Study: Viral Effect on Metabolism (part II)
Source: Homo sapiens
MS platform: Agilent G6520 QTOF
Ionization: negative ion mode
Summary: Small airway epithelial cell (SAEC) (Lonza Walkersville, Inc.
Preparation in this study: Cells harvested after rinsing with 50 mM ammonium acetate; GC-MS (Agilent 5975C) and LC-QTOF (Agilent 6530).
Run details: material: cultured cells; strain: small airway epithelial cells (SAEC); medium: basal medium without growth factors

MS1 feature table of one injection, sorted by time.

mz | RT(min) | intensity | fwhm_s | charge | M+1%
271.021 | 0.17 | 2.0e3 | 7 | - | -
221.032 | 0.17 | 1.1e3 | 6 | - | -
235.042 | 0.21 | 1.3e3 | 21 | - | -
341.030 | 0.21 | 1.2e3 | 10 | - | -
248.053 | 0.22 | 1.9e3 | 14 | - | -
307.017 | 0.26 | 1.8e3 | 8 | - | -
210.920 | 0.26 | 1.1e3 | 10 | - | -
196.999 | 0.29 | 1.2e3 | 25 | - | -
263.099 | 0.34 | 1.2e3 | 11 | - | -
174.957 | 0.39 | 1.5e3 | 30 | - | -
347.012 | 0.39 | 1.3e3 | 89 | - | -
250.034 | 0.42 | 1.1e3 | 18 | - | -
263.103 | 0.46 | 1.3e3 | 9 | - | -
230.993 | 0.52 | 2.9e3 | 15 | - | -
250.032 | 0.57 | 1.1e3 | 15 | - | -
1041.041 | 0.64 | 1.2e3 | 70 | - | -
365.264 | 0.66 | 1.6e3 | 23 | - | -
263.097 | 0.66 | 1.1e3 | 14 | - | -
448.262 | 0.69 | 1.2e3 | 56 | - | -
339.198 | 0.71 | 1.2e3 | 23 | - | -
416.266 | 0.72 | 1.5e3 | 64 | - | -
210.919 | 0.72 | 1.1e3 | 16 | - | -
265.027 | 0.77 | 1.3e3 | 17 | - | -
196.994 | 0.77 | 1.2e3 | 30 | - | -
132.997 | 0.79 | 1.9e3 | 78 | - | -
134.973 | 0.79 | 1.2e3 | 86 | - | -
307.015 | 0.81 | 1.9e3 | 9 | - | -
237.092 | 0.82 | 1.4e3 | 49 | - | -
235.000 | 0.82 | 1.1e3 | 36 | - | -
372.109 | 0.84 | 1.1e3 | 30 | - | -
233.001 | 0.86 | 2.0e3 | 16 | - | -
263.041 | 0.87 | 2.7e3 | 40 | - | -
894.944 | 0.87 | 1.3e3 | 96 | - | -
344.991 | 0.89 | 1.2e3 | 16 | - | -
116.999 | 0.89 | 1.1e3 | 66 | - | -
341.025 | 0.91 | 1.5e3 | 20 | - | -
186.974 | 0.92 | 1.2e3 | 52 | - | -
258.921 | 0.94 | 1.1e3 | 60 | - | -
289.122 | 0.94 | 1.1e3 | 16 | - | -
544.965 | 0.96 | 1.7e3 | 56 | - | -
194.988 | 0.97 | 1.2e3 | 6 | - | -
263.103 | 0.99 | 1.6e3 | 12 | - | -
391.085 | 1.01 | 1.1e3 | 66 | - | -
461.293 | 1.01 | 1.1e3 | 8 | - | -
271.024 | 1.02 | 2.0e3 | 33 | - | -
289.073 | 1.02 | 1.4e3 | 54 | - | -
174.957 | 1.06 | 1.4e3 | 52 | - | -
365.260 | 1.07 | 1.3e3 | 13 | 1 | 39
291.101 | 1.11 | 2.0e3 | 69 | - | -
344.990 | 1.14 | 1.2e3 | 7 | - | -
255.027 | 1.16 | 2.9e3 | 49 | - | -
307.014 | 1.16 | 2.0e3 | 39 | - | -
265.028 | 1.16 | 1.3e3 | 36 | - | -
286.046 | 1.16 | 1.2e3 | 39 | - | -
286.049 | 1.17 | 1.2e3 | 13 | - | -
287.101 | 1.19 | 1.7e3 | 80 | - | -
644.958 | 1.21 | 1.5e3 | 71 | - | -
365.265 | 1.21 | 1.5e3 | 11 | - | -
316.062 | 1.21 | 1.3e3 | 60 | - | -
212.071 | 1.22 | 1.1e3 | 32 | - | -
233.001 | 1.24 | 2.2e3 | 7 | - | -
248.053 | 1.24 | 2.1e3 | 68 | - | -
327.016 | 1.24 | 1.8e3 | 58 | - | -
372.108 | 1.26 | 1.1e3 | 29 | - | -
210.922 | 1.26 | 1.1e3 | 28 | - | -
289.117 | 1.29 | 1.1e3 | 31 | - | -
263.046 | 1.31 | 2.8e3 | 9 | - | -
383.119 | 1.31 | 1.3e3 | 55 | - | -
344.987 | 1.32 | 1.4e3 | 14 | - | -
196.995 | 1.32 | 1.1e3 | 6 | - | -
230.993 | 1.37 | 3.4e3 | 7 | - | -
394.974 | 1.39 | 1.9e3 | 83 | - | -
430.974 | 1.39 | 1.6e3 | 41 | - | -
194.985 | 1.39 | 1.3e3 | 27 | - | -
195.049 | 1.42 | 1.1e3 | 6 | - | -
291.100 | 1.44 | 1.9e3 | 22 | - | -
235.001 | 1.46 | 1.2e3 | 21 | - | -
208.934 | 1.47 | 1.3e3 | 29 | - | -
263.041 | 1.49 | 2.8e3 | 16 | - | -
293.177 | 1.51 | 1.5e3 | 26 | - | -
276.050 | 1.52 | 1.1e3 | 33 | - | -
365.261 | 1.54 | 1.2e3 | 25 | - | -
534.305 | 1.56 | 2.0e3 | 14 | - | -
530.346 | 1.57 | 1.1e3 | 15 | - | -
261.057 | 1.59 | 2.6e3 | 46 | - | -
271.022 | 1.61 | 1.9e3 | 6 | - | -
682.588 | 1.61 | 1.9e3 | 9 | 1 | 56
263.102 | 1.61 | 1.2e3 | 32 | - | -
601.516 | 1.62 | 1.3e3 | 7 | - | -
684.598 | 1.62 | 1.1e3 | 8 | - | -
354.851 | 1.62 | 1.1e3 | 29 | - | -
538.518 | 1.64 | 2.6e3 | 7 | 1 | 32
336.327 | 1.64 | 2.1e3 | 8 | - | -
599.507 | 1.64 | 2.1e3 | 6 | - | -
598.533 | 1.64 | 1.6e3 | 8 | - | -
388.814 | 1.64 | 1.4e3 | 29 | - | -
534.487 | 1.64 | 1.4e3 | 6 | - | -
352.856 | 1.64 | 1.3e3 | 34 | - | -
343.172 | 1.64 | 1.1e3 | 5 | - | -
242.176 | 1.66 | 3.0e3 | 6 | - | -
